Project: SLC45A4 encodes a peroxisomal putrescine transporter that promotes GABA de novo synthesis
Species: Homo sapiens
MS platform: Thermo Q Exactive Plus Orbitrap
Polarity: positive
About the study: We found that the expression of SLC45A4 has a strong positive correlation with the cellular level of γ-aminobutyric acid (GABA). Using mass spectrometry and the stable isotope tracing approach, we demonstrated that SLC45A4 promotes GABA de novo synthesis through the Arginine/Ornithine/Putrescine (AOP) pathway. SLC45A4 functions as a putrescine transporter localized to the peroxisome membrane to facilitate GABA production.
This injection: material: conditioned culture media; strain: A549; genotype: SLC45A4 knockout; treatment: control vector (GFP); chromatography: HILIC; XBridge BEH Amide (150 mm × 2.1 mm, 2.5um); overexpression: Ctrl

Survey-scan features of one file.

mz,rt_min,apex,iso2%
172.133,7.49,3.8e4,-
293.146,7.50,6.4e4,-
380.254,7.50,4.7e4,-
399.178,7.50,7.2e4,-
296.170,7.50,5.1e4,-
213.022,7.50,5.0e4,-
146.118,7.51,9.9e4,-
371.047,7.51,8.6e4,-
505.161,7.51,7.0e4,-
170.056,7.51,6.9e4,-
540.330,7.51,6.3e4,-
261.131,7.51,4.1e4,-
437.035,7.51,1.5e5,-
315.128,7.51,1.4e5,-
170.137,7.51,6.2e4,-
331.092,7.51,5.2e4,-
268.984,7.51,3.9e4,-
342.212,7.51,3.7e4,-
207.014,7.52,7.9e4,-
113.035,7.52,3.8e4,-
354.113,7.53,1.0e5,-
628.383,7.53,6.3e4,-
140.057,7.53,5.3e4,-
263.017,7.53,5.0e4,-
400.254,7.53,4.9e4,-
524.161,7.53,4.2e4,-
209.173,7.53,4.1e4,-
322.212,7.53,4.0e4,-
76.076,7.53,3.9e4,-
460.275,7.53,3.9e4,-
401.207,7.53,1.2e5,-
205.130,7.53,1.2e5,-
252.189,7.53,5.0e4,-
268.176,7.53,4.5e4,-
100.040,7.53,4.3e4,-
181.133,7.53,3.9e4,-
459.017,7.54,9.2e4,-
430.265,7.54,5.0e4,-
159.113,7.54,4.8e4,-
310.222,7.54,4.7e4,-
185.081,7.54,3.9e4,-
147.019,7.54,1.9e5,-
252.171,7.54,7.9e4,-
252.095,7.54,6.8e4,-
264.144,7.54,4.5e4,-
379.032,7.54,4.3e4,-
376.095,7.54,4.1e4,-
438.379,7.54,4.1e4,-
323.197,7.54,3.8e4,-
288.290,7.55,1.6e5,-
393.103,7.55,5.7e4,-
207.159,7.55,5.1e4,-
354.264,7.55,4.7e4,-
360.223,7.55,4.1e4,-
293.196,7.55,3.8e4,-
217.106,7.55,9.5e4,-
399.250,7.55,8.7e4,-
171.062,7.55,5.5e4,-
437.291,7.55,5.1e4,-
153.103,7.55,4.9e4,-
349.065,7.55,4.4e4,-
127.123,7.55,3.9e4,-
192.044,7.56,9.3e4,-
102.075,7.56,8.2e4,-
129.066,7.56,6.2e4,-
415.278,7.56,5.7e4,-
350.045,7.56,5.3e4,-
116.082,7.56,5.0e4,-
309.217,7.56,4.8e4,-
213.160,7.56,4.0e4,-
350.327,7.56,3.8e4,-
200.201,7.56,4.5e4,-
187.030,7.56,3.7e4,-
253.044,7.57,9.2e4,-
420.279,7.57,7.9e4,-
224.186,7.57,5.3e4,-
389.258,7.57,4.3e4,-
207.123,7.57,3.9e4,-
273.167,7.57,3.8e4,-
131.056,7.57,6.6e4,-
145.097,7.58,3.7e4,-
392.288,7.59,4.1e4,-
222.170,7.59,3.9e4,-
335.181,7.59,6.1e4,-
209.173,7.59,4.1e4,-
164.079,7.60,4.8e4,-
393.265,7.64,4.8e4,-
350.327,7.64,3.7e4,-
138.066,7.65,4.4e4,-
326.217,7.65,4.0e4,-
203.092,7.65,3.9e4,-
222.149,7.65,3.8e4,-
225.196,7.66,3.8e4,-
318.264,7.67,3.8e4,-
150.014,7.71,6.9e4,-
193.002,7.72,7.6e4,-
256.264,7.72,3.8e4,-
208.935,7.73,5.0e4,-
225.149,7.74,4.8e4,-
168.077,7.76,4.6e4,-
141.983,7.78,4.0e4,-
88.040,7.78,8.7e4,-
385.210,7.78,3.9e4,-
225.052,7.81,1.4e5,-
82.053,7.81,4.3e4,-
242.100,7.81,3.8e4,-
116.035,7.82,9.1e4,-
338.108,7.87,5.1e4,-
214.983,7.87,3.7e4,-
350.327,7.88,3.8e4,-
276.950,7.90,5.4e4,-
296.100,7.94,6.8e4,-
205.143,7.95,4.0e4,-
244.094,7.96,1.6e5,-
269.016,7.96,1.4e5,-
181.134,7.96,4.5e4,-
179.118,7.96,3.8e4,-
258.110,7.96,2.0e5,-
280.092,7.98,4.2e4,-
242.079,7.99,1.8e5,-
366.139,7.99,4.9e4,-
222.062,7.99,4.2e4,-
227.068,8.00,1.2e5,-
306.011,8.00,3.9e4,-
254.005,8.00,1.7e5,-
217.107,8.00,1.1e5,-
140.057,8.00,3.8e4,-
459.304,8.01,4.3e4,-
282.118,8.01,4.1e4,-
217.106,8.04,9.8e4,-
230.989,8.05,1.2e5,-
249.050,8.05,1.2e5,-
182.123,8.08,1.2e5,-
165.097,8.08,3.9e4,-
264.253,8.08,3.7e4,-
204.106,8.10,4.0e4,-
402.117,8.11,3.8e4,-
264.060,8.15,7.2e4,-
301.056,8.15,3.7e4,-
232.023,8.16,5.7e4,-
182.978,8.19,2.0e5,-
628.383,8.30,6.0e4,-
130.159,8.30,1.2e5,-
241.116,8.30,4.2e4,-
197.968,8.31,5.5e4,-
562.343,8.34,8.5e4,-
628.884,8.34,4.2e4,-
205.143,8.34,4.1e4,-
606.871,8.34,4.0e4,-
584.356,8.36,6.5e4,-
496.304,8.36,4.4e4,-
200.201,8.36,3.8e4,-
220.044,8.37,5.6e4,-
317.209,8.37,4.8e4,-
672.409,8.37,3.9e4,-
540.330,8.38,5.8e4,-
724.469,8.38,4.0e4,-
606.370,8.38,7.7e4,-
650.396,8.38,6.2e4,-
459.304,8.38,4.9e4,-
155.076,8.39,3.9e4,-
322.213,8.39,4.6e4,-
429.275,8.39,4.6e4,-
119.086,8.40,5.7e4,-
228.983,8.40,5.6e4,-
318.264,8.40,4.5e4,-
564.359,8.40,4.1e4,-
323.197,8.40,3.8e4,-
177.038,8.41,8.4e4,-
319.039,8.41,8.2e4,-
226.165,8.41,4.1e4,-
518.317,8.42,7.3e4,-
206.129,8.42,4.3e4,-
451.288,8.42,3.9e4,-
217.106,8.42,1.1e5,-
393.265,8.44,5.1e4,-
268.176,8.44,4.1e4,-
129.139,8.47,8.1e4,-
261.131,8.47,5.0e4,-
167.049,8.48,5.5e4,-
230.140,8.49,4.0e4,-
429.275,8.49,3.8e4,-
168.946,8.49,3.7e4,-
446.260,8.50,4.1e4,-
217.106,8.51,1.1e5,-
183.113,8.51,4.0e4,-
247.004,8.51,3.8e4,-
185.165,8.51,4.6e4,-
275.110,8.51,4.0e4,-
151.197,8.53,5.4e4,-
224.128,8.56,1.8e5,-
355.233,8.56,3.7e4,-
131.056,8.58,3.7e4,-
180.978,8.58,4.4e4,-
280.954,8.60,4.7e4,-
158.137,8.61,1.8e5,-
144.928,8.61,7.2e4,-
147.169,8.62,9.8e4,-
262.982,8.62,6.8e4,-
119.086,8.62,4.4e4,-
142.948,8.62,3.9e4,-
139.012,8.67,3.9e4,-
184.889,8.67,8.9e4,-
186.995,8.67,7.2e4,-
178.881,8.67,3.8e4,-
127.123,8.68,4.5e4,-
119.086,8.68,4.5e4,-
188.092,8.68,4.1e4,-
213.160,8.70,3.7e4,-
167.118,8.70,4.3e4,-
150.179,8.71,5.4e4,-
241.050,8.71,1.3e5,-
217.107,8.74,1.1e5,-
87.067,8.74,8.6e4,-
119.086,8.74,6.4e4,-
155.076,8.74,4.7e4,-
102.067,8.74,2.0e5,-
214.006,8.74,1.9e5,-
178.022,8.74,6.8e4,-
116.090,8.74,5.2e4,-
225.072,8.74,5.2e4,-
237.133,8.74,4.4e4,-
628.382,8.74,4.4e4,-
143.082,8.74,4.2e4,-
481.317,8.74,4.2e4,-
305.158,8.74,4.2e4,-
183.113,8.74,3.9e4,-
110.072,8.75,1.8e5,-
313.931,8.75,1.4e5,-
205.033,8.75,6.6e4,-
193.028,8.75,5.0e4,-
76.076,8.75,4.4e4,-
94.066,8.75,3.9e4,-
85.048,8.75,6.7e4,-
248.170,8.75,5.7e4,-
460.276,8.75,4.9e4,-
160.097,8.75,4.8e4,-
171.076,8.76,8.9e4,-
117.066,8.76,6.9e4,-
209.078,8.76,5.6e4,-
355.042,8.76,4.5e4,-
392.288,8.76,4.3e4,-
155.043,8.76,4.0e4,-
291.950,8.77,1.7e5,-
383.041,8.77,9.1e4,-
153.077,8.77,6.7e4,-
140.057,8.77,6.5e4,-
339.077,8.77,6.5e4,-
180.049,8.77,6.4e4,-
365.106,8.77,5.6e4,-
333.061,8.77,5.5e4,-
169.058,8.77,5.4e4,-
379.076,8.77,5.1e4,-
394.087,8.77,4.6e4,-
114.067,8.77,4.0e4,-
120.102,8.77,3.9e4,-
361.059,8.77,2.0e5,-
170.042,8.77,7.9e4,-
195.114,8.77,6.9e4,-
115.123,8.77,6.0e4,-
158.067,8.77,5.0e4,-
131.034,8.77,4.4e4,-
227.089,8.77,3.7e4,-
207.998,8.78,6.4e4,-
240.180,8.78,4.6e4,-
224.018,8.78,4.4e4,-
143.082,8.78,3.7e4,-
217.107,8.78,9.7e4,-
115.062,8.78,8.2e4,-
227.034,8.78,5.2e4,-
252.189,8.78,5.1e4,-
259.115,8.78,3.8e4,-
178.059,8.79,6.6e4,-
113.054,8.79,3.9e4,-
111.017,8.80,6.6e4,-
119.086,8.80,4.9e4,-
164.092,8.80,4.0e4,-
117.030,8.81,4.7e4,-
178.881,8.81,3.9e4,-
268.010,8.81,3.8e4,-
217.107,8.82,1.1e5,-
221.139,8.82,9.9e4,-
392.264,8.82,4.0e4,-
355.233,8.83,3.9e4,-
540.330,8.83,3.9e4,-
354.264,8.83,3.8e4,-
93.022,8.85,3.8e4,-
173.129,8.86,5.7e4,-
650.396,8.86,3.8e4,-
108.081,8.86,3.8e4,-
230.139,8.87,4.3e4,-
217.107,8.89,1.1e5,-
163.907,8.90,4.4e4,-
150.113,8.92,4.1e4,-
203.934,8.93,8.6e4,-
178.009,8.94,1.8e5,-
199.991,8.94,4.3e4,-
200.023,8.95,1.8e5,-
119.086,8.95,5.5e4,-
184.046,8.96,4.2e4,-
209.078,9.00,3.8e4,-
166.052,9.00,4.2e4,-
182.032,9.01,5.9e4,-
265.177,9.02,8.7e4,-
151.087,9.03,3.9e4,-
481.317,9.03,3.9e4,-
100.051,9.06,5.4e4,-
262.981,9.06,7.2e4,-
119.086,9.06,4.9e4,-
355.011,9.06,4.9e4,-
584.356,9.06,3.9e4,-
184.889,9.09,8.8e4,-
186.995,9.12,6.7e4,-
119.086,9.14,4.8e4,-
205.107,9.14,3.8e4,-
176.997,9.15,5.1e4,-
280.954,9.17,4.7e4,-
247.004,9.19,3.8e4,-
180.978,9.20,4.4e4,-
584.357,9.21,4.4e4,-
650.396,9.21,3.8e4,-
222.005,9.22,1.1e5,-
139.012,9.28,4.6e4,-
131.082,9.28,3.9e4,-
354.264,9.29,3.8e4,-
220.044,9.31,4.0e4,-
584.356,9.35,3.8e4,-
142.948,9.35,4.1e4,-
207.123,9.35,3.9e4,-
197.090,9.36,6.9e4,-
385.210,9.36,4.4e4,-
366.139,9.38,4.9e4,-
228.983,9.38,4.5e4,-
338.108,9.38,4.2e4,-
209.078,9.38,4.7e4,-
163.983,9.39,3.7e4,-
342.176,9.41,4.1e4,-
244.264,9.41,3.9e4,-
243.084,9.41,3.7e4,-
141.066,9.41,6.2e4,-
282.118,9.41,5.1e4,-
271.079,9.41,5.0e4,-
284.134,9.41,4.5e4,-
267.120,9.41,3.7e4,-
155.076,9.41,3.7e4,-
317.208,9.42,3.9e4,-
108.056,9.44,5.0e4,-
158.067,9.44,4.0e4,-
298.150,9.44,6.5e4,-
189.073,9.46,1.5e5,-
385.210,9.46,4.3e4,-
174.149,9.46,4.3e4,-
584.356,9.46,3.9e4,-
138.066,9.46,3.8e4,-
320.035,9.46,7.0e4,-
226.034,9.46,6.2e4,-
84.056,9.46,3.8e4,-
89.048,9.47,4.1e4,-
298.053,9.47,1.5e5,-
327.141,9.47,1.4e5,-
215.053,9.47,3.7e4,-
201.037,9.49,5.3e4,-
245.063,9.50,4.5e4,-
384.795,9.50,3.9e4,-
406.280,9.50,1.3e5,-
206.139,9.50,1.1e5,-
284.870,9.50,9.4e4,-
264.846,9.50,8.4e4,-
180.894,9.50,4.4e4,-
228.123,9.50,4.3e4,-
460.276,9.50,4.0e4,-
127.050,9.50,3.7e4,-
87.056,9.51,3.8e4,-
180.087,9.51,3.8e4,-
183.051,9.52,1.2e5,-
206.067,9.52,6.0e4,-
106.050,9.52,4.8e4,-
203.092,9.52,4.5e4,-
142.086,9.52,4.4e4,-
197.128,9.52,4.0e4,-
310.222,9.52,4.0e4,-
128.107,9.52,3.9e4,-
144.934,9.52,6.1e4,-
220.916,9.52,5.2e4,-
131.056,9.52,4.9e4,-
103.039,9.52,4.4e4,-
350.326,9.52,3.8e4,-
97.065,9.53,4.4e4,-
158.913,9.53,1.4e5,-
250.057,9.53,7.5e4,-
240.108,9.53,6.7e4,-
293.098,9.53,4.4e4,-
225.196,9.53,3.8e4,-
278.862,9.54,1.2e5,-
252.977,9.54,1.2e5,-
220.118,9.54,5.8e4,-
432.859,9.54,5.5e4,-
237.159,9.54,5.0e4,-
209.138,9.54,4.7e4,-
380.254,9.54,4.7e4,-
